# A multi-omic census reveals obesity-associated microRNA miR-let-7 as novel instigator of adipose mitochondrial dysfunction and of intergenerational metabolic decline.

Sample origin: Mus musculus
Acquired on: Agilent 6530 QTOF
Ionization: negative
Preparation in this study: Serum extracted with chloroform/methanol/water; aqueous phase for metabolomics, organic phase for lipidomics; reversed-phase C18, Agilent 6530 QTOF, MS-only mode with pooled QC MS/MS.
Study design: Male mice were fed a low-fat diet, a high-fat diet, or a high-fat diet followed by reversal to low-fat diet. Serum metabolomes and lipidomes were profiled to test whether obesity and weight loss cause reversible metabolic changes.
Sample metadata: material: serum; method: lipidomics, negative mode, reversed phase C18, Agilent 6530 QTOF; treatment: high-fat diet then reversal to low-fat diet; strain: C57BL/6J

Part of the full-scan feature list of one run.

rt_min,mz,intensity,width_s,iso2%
13.28,289.024,1.5e3,4,-
13.28,382.133,1.3e3,20,-
13.29,529.029,2.1e3,6,-
13.29,745.036,1.6e3,5,-
13.29,181.066,1.1e3,3,-
13.29,1038.018,1.1e3,8,-
13.30,101.000,2.5e3,7,-
13.30,365.029,2.5e3,4,-
13.30,732.994,1.7e3,35,-
13.30,139.008,1.3e3,5,-
13.31,159.076,2.7e3,8,-
13.31,551.216,2.4e3,3,-
13.32,270.090,1.3e3,17,-
13.33,370.011,1.3e3,4,-
13.33,303.001,1.2e3,24,-
13.33,373.199,1.2e3,15,-
13.33,657.022,1.1e3,5,-
13.33,456.022,1.1e3,16,-
13.33,745.025,1.6e3,16,-
13.33,363.137,1.2e3,16,-
13.33,202.030,1.2e3,3,-
13.33,486.996,1.2e3,3,-
13.33,523.328,1.1e3,31,-
13.34,221.002,1.2e3,10,-
13.34,292.033,1.1e3,13,-
13.34,198.039,1.1e3,3,-
13.35,321.002,2.9e3,5,-
13.36,212.099,1.3e3,5,-
13.36,421.154,1.2e3,5,-
13.36,800.016,1.2e3,77,-
13.37,261.134,1.3e3,14,-
13.37,423.128,1.2e3,6,-
13.38,233.029,1.3e3,28,-
13.38,962.050,1.3e3,4,-
13.38,384.177,1.3e3,8,-
13.38,422.992,1.2e3,13,-
13.39,341.107,1.6e3,12,-
13.39,814.991,1.5e3,16,-
13.39,198.045,1.2e3,8,-
13.39,793.016,1.1e3,10,-
13.40,1037.018,2.4e3,118,-
13.40,301.005,1.5e3,16,-
13.40,356.962,1.3e3,6,-
13.41,375.177,1.8e3,100,-
13.42,389.288,1.3e3,12,-
13.42,370.012,1.2e3,4,-
13.42,374.994,1.1e3,5,-
13.43,529.029,2.2e3,5,-
13.43,456.995,1.7e3,7,-
13.43,609.996,1.4e3,16,-
13.43,1021.007,1.1e3,25,-
13.43,581.392,1.4e3,77,-
13.43,383.011,1.1e3,48,-
13.44,693.008,2.0e3,21,-
13.44,792.860,1.8e3,17,-
13.44,384.934,1.4e3,11,-
13.44,851.002,1.3e3,89,-
13.45,528.982,2.7e3,5,-
13.45,276.992,2.1e3,19,-
13.45,311.165,1.8e3,19,-
13.45,155.028,1.7e3,25,-
13.45,309.172,1.4e3,9,-
13.45,656.888,1.3e3,4,-
13.46,283.033,3.1e3,14,-
13.46,449.021,1.5e3,13,-
13.46,370.009,1.1e3,6,-
13.46,666.961,1.1e3,5,-
13.47,271.085,1.7e3,4,-
13.47,325.182,1.6e3,56,-
13.47,568.989,1.4e3,16,-
13.47,463.180,1.3e3,7,-
13.47,373.198,1.3e3,6,-
13.47,421.154,1.2e3,3,-
13.47,881.029,1.2e3,38,-
13.47,117.050,1.1e3,4,-
13.48,520.968,1.9e3,2,-
13.48,212.096,1.2e3,3,-
13.48,179.061,1.2e3,14,-
13.48,384.171,1.5e3,4,-
13.48,1024.030,1.1e3,20,-
13.49,150.998,1.4e3,38,-
13.51,529.007,2.5e3,9,-
13.51,487.303,2.1e3,85,-
13.51,170.006,1.4e3,23,-
13.51,221.000,1.3e3,18,-
13.51,374.994,1.2e3,4,-
13.51,656.881,1.2e3,8,-
13.52,859.016,1.3e3,59,-
13.52,445.993,1.2e3,4,-
13.52,261.134,1.1e3,6,-
13.53,486.987,1.3e3,18,-
13.54,283.031,2.9e3,9,-
13.54,271.082,1.7e3,4,-
13.54,353.206,1.5e3,13,-
13.55,363.985,1.4e3,19,-
13.55,977.016,1.2e3,31,-
13.55,538.025,1.2e3,25,-
13.56,203.101,1.5e3,20,-
13.56,527.991,1.4e3,14,-
13.56,174.001,1.3e3,61,-
13.56,198.042,1.2e3,7,-
13.57,456.999,1.6e3,42,-
13.58,365.025,2.9e3,22,-
13.58,775.009,1.7e3,41,-
13.58,241.093,1.5e3,28,-
13.58,793.008,1.3e3,9,-
13.58,309.176,1.3e3,7,-
13.58,422.990,1.1e3,8,-
13.58,1044.049,1.1e3,12,-
13.59,551.213,2.7e3,6,-
13.59,400.149,1.3e3,5,-
13.59,139.005,1.1e3,3,-
13.60,440.996,2.3e3,46,-
13.60,225.025,2.1e3,25,-
13.60,881.027,1.3e3,7,-
13.60,389.292,1.2e3,5,-
13.60,478.987,1.2e3,16,-
13.61,447.013,3.0e3,5,-
13.61,240.978,2.7e3,111,-
13.61,301.010,1.3e3,3,-
13.61,538.021,1.2e3,4,-
13.61,827.024,1.1e3,5,-
13.62,100.999,2.5e3,23,-
13.62,233.029,1.3e3,23,-
13.62,146.969,1.7e3,7,-
13.62,217.123,1.5e3,5,-
13.63,464.135,1.6e3,61,-
13.63,449.027,1.6e3,3,-
13.63,1080.986,1.3e3,9,-
13.63,169.061,1.3e3,19,-
13.63,1045.016,1.2e3,18,-
13.63,374.998,1.1e3,11,-
13.63,363.132,1.1e3,7,-
13.65,793.016,1.3e3,37,-
13.65,128.033,1.1e3,12,-
13.66,325.181,1.5e3,23,-
13.66,422.131,1.4e3,16,-
13.66,422.996,1.2e3,6,-
13.66,261.137,1.2e3,10,-
13.66,739.013,1.2e3,43,-
13.66,538.030,1.1e3,11,-
13.66,299.142,1.1e3,5,-
13.66,523.325,1.1e3,5,-
13.68,365.029,2.7e3,4,-
13.68,375.177,1.8e3,22,-
13.68,241.094,1.7e3,4,-
13.68,814.994,1.5e3,19,-
13.68,445.986,1.2e3,32,-
13.68,198.043,1.2e3,17,-
13.69,620.024,1.4e3,8,-
13.69,896.994,1.3e3,25,-
13.69,389.288,1.2e3,7,-
13.70,311.162,1.6e3,3,-
13.70,691.999,1.5e3,61,-
13.70,359.185,1.4e3,42,-
13.71,101.017,1.9e3,10,-
13.71,139.007,1.6e3,25,-
13.71,289.025,1.4e3,3,-
13.71,568.993,1.4e3,23,-
13.71,146.971,1.2e3,3,-
13.72,233.032,1.3e3,5,-
13.72,415.303,1.1e3,15,-
13.72,1005.001,1.1e3,12,-
13.72,352.212,1.6e3,42,-
13.72,203.102,1.4e3,6,-
13.73,1062.010,1.1e3,37,-
13.74,335.033,2.9e3,242,-
13.74,464.142,1.5e3,4,-
13.74,311.164,1.4e3,3,-
13.74,202.032,1.2e3,9,-
13.74,881.033,1.2e3,18,-
13.74,101.040,1.1e3,7,-
13.75,253.031,2.0e3,10,-
13.75,227.200,1.3e3,30,-
13.75,356.966,1.3e3,35,-
13.75,827.026,1.3e3,20,-
13.75,676.977,1.2e3,5,-
13.76,448.026,1.2e3,6,-
13.77,650.994,1.5e3,65,-
13.77,353.208,1.2e3,8,-
13.77,179.062,1.1e3,12,-
13.78,867.017,1.5e3,5,-
13.78,219.005,1.1e3,4,-
13.79,159.076,2.8e3,14,-
13.79,520.967,2.0e3,17,-
13.79,531.015,1.4e3,18,-
13.79,423.118,1.4e3,27,-
13.80,613.018,1.8e3,11,-
13.80,217.117,1.5e3,3,-
13.80,309.170,1.5e3,19,-
13.80,514.323,1.3e3,35,-
13.80,170.006,1.1e3,12,-
13.80,1061.002,1.1e3,31,-
13.81,529.003,2.6e3,9,-
13.81,930.989,1.5e3,47,-
13.81,446.207,1.2e3,4,-
13.81,367.032,1.1e3,10,-
13.82,225.023,2.4e3,17,-
13.82,285.029,1.1e3,7,-
13.83,404.991,1.2e3,17,-
13.83,374.998,1.2e3,10,-
13.84,307.027,2.9e3,94,-
13.84,335.034,2.8e3,7,-
13.84,464.135,1.9e3,19,-
13.84,139.005,1.4e3,5,-
13.84,531.009,1.4e3,5,-
13.84,203.100,1.3e3,19,-
13.86,489.298,1.3e3,19,-
13.86,422.991,1.2e3,36,-
13.86,212.098,1.5e3,28,-
13.86,527.991,1.5e3,21,-
13.86,128.034,1.1e3,6,-
13.87,551.217,2.9e3,4,-
13.87,528.983,2.7e3,7,-
13.87,225.995,2.1e3,26,-
13.87,478.991,1.3e3,15,-
13.88,150.999,1.3e3,18,-
13.88,142.115,1.3e3,3,-
13.89,311.163,1.4e3,4,-
13.89,1012.990,1.4e3,43,-
13.89,337.232,1.3e3,12,-
13.90,253.033,1.8e3,8,-
13.90,520.905,1.2e3,7,-
13.91,225.025,2.2e3,5,-
13.91,446.201,1.6e3,63,-
13.91,146.969,1.5e3,5,-
13.91,238.998,1.4e3,9,-
13.91,382.133,1.4e3,45,-
13.91,363.137,1.1e3,12,-
13.92,209.005,1.6e3,8,-
13.92,261.137,1.1e3,15,-
13.92,889.002,1.1e3,46,-
13.94,1176.993,1.2e3,3,-
13.94,117.054,1.2e3,19,-
13.94,294.180,1.1e3,14,-
13.94,627.216,1.1e3,5,-
13.94,286.183,1.1e3,25,-
13.95,155.028,1.7e3,15,-
13.95,270.089,1.5e3,33,-
13.95,538.024,1.3e3,31,-
13.95,94.983,1.1e3,3,-
13.96,146.967,1.9e3,3,-
13.96,179.062,1.3e3,3,-
13.96,769.004,1.6e3,48,-
13.97,997.012,1.6e3,65,-
13.97,792.863,1.3e3,21,-
13.97,373.200,1.3e3,16,-
13.97,198.035,1.2e3,4,-
13.97,384.174,1.1e3,34,-
13.98,352.214,1.7e3,9,-
13.98,520.908,1.4e3,3,-
13.98,220.999,1.3e3,15,-
13.98,394.982,1.1e3,5,-
13.99,253.030,1.9e3,3,-
13.99,325.183,1.3e3,23,-
13.99,195.080,1.3e3,7,-
13.99,531.020,1.2e3,8,-
13.99,445.993,1.1e3,7,-
14.00,301.007,1.6e3,37,-
14.01,636.013,2.3e3,42,-
14.01,1031.010,1.4e3,35,-
14.01,827.033,1.2e3,4,-
14.02,389.289,1.3e3,18,-
14.02,933.011,1.1e3,6,-
14.03,939.006,1.4e3,47,-
14.03,99.006,1.2e3,19,-
14.03,1340.992,1.2e3,116,-
14.03,239.001,1.1e3,5,-
14.05,673.021,1.2e3,69,-
14.06,449.024,1.6e3,14,-
14.06,613.016,1.4e3,7,-
14.06,568.991,1.3e3,17,-
14.06,725.005,1.3e3,5,-
14.06,958.990,1.1e3,4,-
14.06,636.019,1.8e3,4,-
14.06,179.061,1.2e3,4,-
14.07,687.003,2.1e3,108,-
14.07,814.998,1.4e3,35,-
14.07,202.034,1.2e3,4,-
14.07,650.016,1.1e3,22,-
14.08,776.614,1.3e3,67,-
14.09,881.034,1.5e3,35,-
14.09,373.202,1.3e3,10,-
14.09,233.029,1.2e3,19,-
14.09,620.029,1.2e3,23,-
14.10,159.076,2.9e3,5,-
14.10,440.995,2.2e3,18,-
14.10,221.004,1.1e3,15,-
14.10,170.007,1.1e3,6,-
14.10,422.132,1.5e3,11,-
14.10,356.967,1.3e3,10,-
14.10,382.137,1.2e3,7,-
14.11,198.042,1.1e3,13,-
14.12,1094.988,1.3e3,61,-
14.13,739.018,1.3e3,9,-
14.13,374.024,1.3e3,5,-
14.14,370.013,1.4e3,25,-
14.15,827.038,1.2e3,2,-
14.15,1003.030,1.3e3,68,-
14.15,309.170,1.3e3,10,-
14.15,410.316,1.3e3,11,-
14.16,520.965,2.2e3,27,-
14.16,629.020,1.7e3,89,-
14.16,930.984,1.6e3,9,-
14.16,226.981,1.2e3,26,-
14.16,748.962,1.1e3,9,-
14.16,367.026,1.1e3,11,-
14.17,997.006,1.3e3,9,-
14.17,353.207,1.3e3,26,-
14.17,374.995,1.2e3,7,-
14.18,319.229,1.7e3,133,-
14.18,560.992,1.4e3,33,-
14.18,309.175,1.3e3,8,-
14.18,299.145,1.2e3,4,-
14.19,375.178,1.6e3,23,-
14.19,947.024,1.5e3,72,-
14.20,438.968,1.8e3,12,-
14.20,142.116,1.4e3,2,-
14.20,195.081,1.1e3,4,-
14.20,657.017,1.1e3,14,-
14.21,241.093,1.8e3,32,-
14.21,498.020,1.3e3,17,-
14.22,686.999,2.0e3,8,-
14.22,775.017,1.7e3,6,-
14.22,827.033,1.4e3,5,-
14.22,963.032,1.2e3,39,-
14.22,1021.006,1.2e3,37,-
14.22,381.159,1.1e3,6,-
14.23,101.001,2.4e3,27,-
14.23,745.031,1.9e3,5,-
14.24,1340.989,1.6e3,13,-
14.25,150.999,1.3e3,25,-
14.25,289.014,1.5e3,6,-
14.25,456.997,1.4e3,9,-
14.25,465.014,1.4e3,42,-
14.26,181.070,1.2e3,11,-
14.26,285.032,1.1e3,9,-
14.27,448.030,1.3e3,5,-
14.28,202.031,1.1e3,5,-
14.28,363.247,1.1e3,4,-
14.30,159.076,2.9e3,7,-
14.30,539.005,1.6e3,3,-
14.30,309.169,1.2e3,4,-
14.31,225.024,2.3e3,30,-
14.31,777.017,1.5e3,80,-
14.31,286.187,1.1e3,5,-
14.32,241.095,1.5e3,3,-
14.32,139.008,1.4e3,20,-
14.32,363.984,1.1e3,24,-
14.33,449.018,1.7e3,9,-
14.33,212.094,1.1e3,2,-
14.34,179.058,1.2e3,7,-
14.34,404.989,1.1e3,7,-
14.34,1039.013,1.1e3,16,-
14.35,146.969,1.2e3,12,-
14.35,422.987,1.2e3,6,-
14.36,239.000,1.4e3,10,-
14.38,289.016,1.5e3,3,-
14.39,370.009,1.1e3,3,-
14.39,827.023,1.2e3,6,-
14.39,445.991,1.1e3,4,-
14.40,915.011,1.9e3,169,-
14.40,538.027,1.3e3,6,-
14.41,113.070,3.1e3,7,-
14.41,487.307,1.6e3,5,-
14.41,363.245,1.3e3,3,-
14.41,170.007,1.3e3,15,-
14.41,198.045,1.2e3,3,-
14.42,656.887,1.8e3,7,-
14.42,531.023,1.5e3,5,-
14.42,580.024,1.2e3,37,-
14.43,212.101,1.1e3,2,-
